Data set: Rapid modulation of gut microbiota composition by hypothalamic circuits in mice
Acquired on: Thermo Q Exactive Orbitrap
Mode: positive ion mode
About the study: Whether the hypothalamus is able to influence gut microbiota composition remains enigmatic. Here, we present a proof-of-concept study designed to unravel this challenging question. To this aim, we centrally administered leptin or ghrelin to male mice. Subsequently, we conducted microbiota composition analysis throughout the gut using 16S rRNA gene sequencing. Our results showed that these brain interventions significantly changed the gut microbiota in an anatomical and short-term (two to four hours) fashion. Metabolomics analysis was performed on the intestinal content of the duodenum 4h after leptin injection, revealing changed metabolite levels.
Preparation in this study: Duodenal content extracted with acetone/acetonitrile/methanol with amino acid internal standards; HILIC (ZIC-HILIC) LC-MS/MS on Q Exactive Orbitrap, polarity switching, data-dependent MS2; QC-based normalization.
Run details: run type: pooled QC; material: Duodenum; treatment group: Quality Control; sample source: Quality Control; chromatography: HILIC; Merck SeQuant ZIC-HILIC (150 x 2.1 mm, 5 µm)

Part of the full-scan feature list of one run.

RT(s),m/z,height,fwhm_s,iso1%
379,170.1175,4.0e5,13,14
379,202.1438,8.0e4,13,-
379,246.1084,7.9e4,13,-
379,124.0869,7.8e4,36,-
379,444.3323,3.2e4,13,-
382,456.3316,8.4e5,13,30
382,60.0447,6.6e5,49,-
382,498.2882,4.3e5,20,29
382,67.0418,2.8e5,13,-
382,536.3247,2.3e5,23,-
382,230.1748,2.0e5,13,-
382,462.2670,1.7e5,23,-
382,233.1282,1.4e5,16,-
382,71.0856,9.2e4,13,-
382,547.3407,6.6e4,17,-
382,696.4157,5.8e4,20,-
382,112.1120,4.8e4,20,-
382,126.0210,3.7e4,20,-
382,82.0653,3.0e4,16,-
382,298.2013,2.9e4,13,-
382,226.6586,2.7e4,16,-
385,328.3206,5.1e5,16,25
385,166.0723,4.1e5,13,-
385,358.2583,3.6e5,13,-
385,454.3160,3.0e5,13,22
385,116.1070,2.4e5,17,-
385,188.1280,2.1e5,17,-
385,286.2009,1.6e5,10,-
385,804.5902,1.4e5,10,-
385,363.1327,8.9e4,13,-
385,350.2071,7.0e4,13,-
385,213.1233,5.5e4,16,-
385,105.0448,2.5e4,65,-
389,428.3004,7.2e5,10,20
389,82.0481,6.2e5,20,-
389,218.1134,5.7e5,13,-
389,118.0862,4.7e5,39,-
389,224.0950,4.1e5,13,-
389,780.5888,3.5e5,13,51
389,184.0638,3.3e5,13,-
389,774.5421,3.1e5,10,-
389,274.2009,2.8e5,13,-
389,224.1070,1.9e5,13,-
389,195.1452,1.6e5,13,-
389,172.1331,1.0e5,17,-
389,800.5798,9.7e4,17,-
389,450.2848,7.9e4,26,-
389,84.0442,7.1e4,36,-
389,806.6034,5.8e4,20,-
389,159.0764,5.6e4,10,-
389,356.2430,4.2e4,17,-
389,786.5983,3.8e4,26,-
389,122.0712,2.4e4,52,-
389,377.3241,2.0e4,39,-
392,128.1069,8.9e5,17,8
392,790.5379,4.6e5,13,-
392,158.1539,3.4e5,13,-
392,74.0600,3.4e5,20,-
392,83.0406,3.3e5,13,-
392,282.2786,2.4e5,13,-
392,876.5595,1.4e5,13,-
392,142.0863,6.9e4,23,-
392,374.2069,5.8e4,13,-
392,227.1388,2.1e4,23,-
395,200.1644,5.7e5,20,11
395,83.0803,3.8e5,23,-
395,142.1226,1.1e5,20,-
395,398.2898,1.1e5,13,-
395,782.5667,1.1e5,13,38
395,426.2845,9.5e4,13,-
399,700.5273,2.2e5,10,-
399,164.0739,1.9e5,10,-
399,728.5571,1.6e5,10,-
399,83.0518,1.2e5,26,-
399,796.5840,9.6e4,13,48
399,180.1017,6.5e4,17,-
402,102.0662,2.8e5,65,-
402,67.0418,2.8e5,26,-
402,302.3049,2.7e5,13,-
402,400.2691,1.3e5,13,-
402,738.5052,4.6e4,13,-
405,217.1546,6.9e5,13,-
405,536.3249,6.1e5,16,19
405,462.2668,5.9e5,16,34
405,79.0291,3.9e5,16,-
405,442.3525,2.5e5,13,24
405,730.5370,1.7e5,10,-
405,533.3801,1.5e5,16,-
405,300.1995,1.2e5,13,-
405,133.5804,5.6e4,16,-
405,532.9897,5.1e4,16,-
405,730.5720,5.0e4,16,-
405,61.0480,3.6e4,124,-
405,780.3459,2.5e4,30,-
409,480.2775,9.2e5,20,28
409,83.0805,4.5e5,36,-
409,440.3369,2.7e5,13,27
409,444.3684,2.3e5,16,-
409,133.3296,1.8e5,16,-
409,83.0665,9.9e4,36,-
409,533.6516,6.2e4,13,-
409,226.6583,6.0e4,16,-
409,702.5414,4.3e4,16,-
412,416.3367,3.9e5,16,-
412,83.0520,1.3e5,111,-
412,550.3511,1.2e5,10,-
415,531.3097,4.5e5,13,32
415,302.1959,2.5e5,13,-
415,772.5842,1.9e5,16,63
415,220.0637,1.5e5,16,-
415,316.2224,9.1e4,10,-
415,258.1699,6.3e4,13,-
415,398.2537,4.5e4,16,-
415,185.1649,3.5e4,19,-
415,82.7274,3.5e4,13,-
418,384.2740,7.9e5,13,-
418,388.3053,7.5e5,13,-
418,593.3329,6.8e5,13,-
418,386.2897,5.0e5,13,-
418,216.1593,2.0e5,13,-
418,880.5904,1.5e5,23,63
418,852.5595,1.0e5,26,47
418,142.0862,9.2e4,36,-
418,156.1019,8.8e4,23,-
418,124.1121,6.4e4,52,-
418,81.0252,4.5e4,85,-
418,154.1226,4.1e4,29,-
418,144.1382,3.1e4,23,-
421,100.1120,7.4e5,10,9
421,170.0811,6.5e5,19,9
421,206.0845,6.3e5,19,8
421,372.2377,4.8e5,13,-
421,316.2118,3.0e5,13,-
421,443.3227,2.6e5,19,-
421,154.0610,1.6e5,23,-
421,475.2915,1.2e5,16,-
421,310.1468,1.0e5,16,-
421,151.0964,8.6e4,71,-
421,496.2722,7.3e4,13,-
421,108.0808,3.8e4,61,-
421,131.0815,3.3e4,19,-
425,82.0481,7.4e5,19,11
425,170.1175,4.8e5,13,-
425,392.2539,3.8e5,10,-
425,358.2584,3.7e5,13,-
425,86.0599,3.0e5,75,-
425,547.3047,2.8e5,13,-
425,244.1541,1.4e5,16,-
425,220.1001,1.1e5,55,-
425,489.3071,8.9e4,16,-
425,99.0917,8.7e4,19,-
425,169.1334,7.4e4,16,-
425,228.1956,7.4e4,81,-
425,224.1072,6.0e4,49,-
425,98.5121,3.9e4,65,-
425,108.0574,3.8e4,120,-
425,79.0213,3.2e4,26,-
425,214.1437,2.9e4,32,-
425,215.1388,2.6e4,19,-
428,79.0291,6.0e5,16,6
428,196.1696,4.4e5,13,-
428,549.3204,4.0e5,16,-
428,104.1069,2.6e5,71,-
428,360.2741,2.6e5,13,-
428,85.0841,2.3e5,111,-
428,192.1594,2.1e5,13,-
428,824.5791,2.0e5,13,57
428,83.0542,1.5e5,39,-
428,428.2500,6.4e4,13,-
428,238.1073,5.1e4,32,-
428,135.0916,5.1e4,13,-
428,192.0688,3.1e4,23,-
428,226.1185,2.8e4,32,-
428,126.0913,2.8e4,32,-
428,521.5116,2.7e4,29,-
428,132.0655,2.7e4,32,-
431,174.1237,7.7e5,13,9
431,88.0392,5.8e5,32,-
431,358.2219,4.9e5,10,-
431,174.1124,4.6e5,16,-
431,83.0805,4.2e5,68,6
431,67.0418,3.7e5,26,-
431,455.3224,3.1e5,13,29
431,83.0408,2.9e5,16,-
431,72.0809,2.8e5,32,-
431,200.1644,2.2e5,13,-
431,558.2339,2.0e5,13,-
431,595.3489,1.5e5,13,-
431,532.2936,8.9e4,26,-
431,110.5218,8.1e4,26,-
431,145.1079,5.8e4,52,-
431,89.0791,5.8e4,45,-
431,97.0396,5.2e4,32,-
431,172.1331,5.0e4,68,-
431,112.0869,3.9e4,58,-
431,226.1435,3.9e4,19,-
431,499.2506,3.8e4,13,-
431,137.0709,3.6e4,29,-
431,165.1123,3.0e4,29,-
431,517.3297,2.6e4,19,-
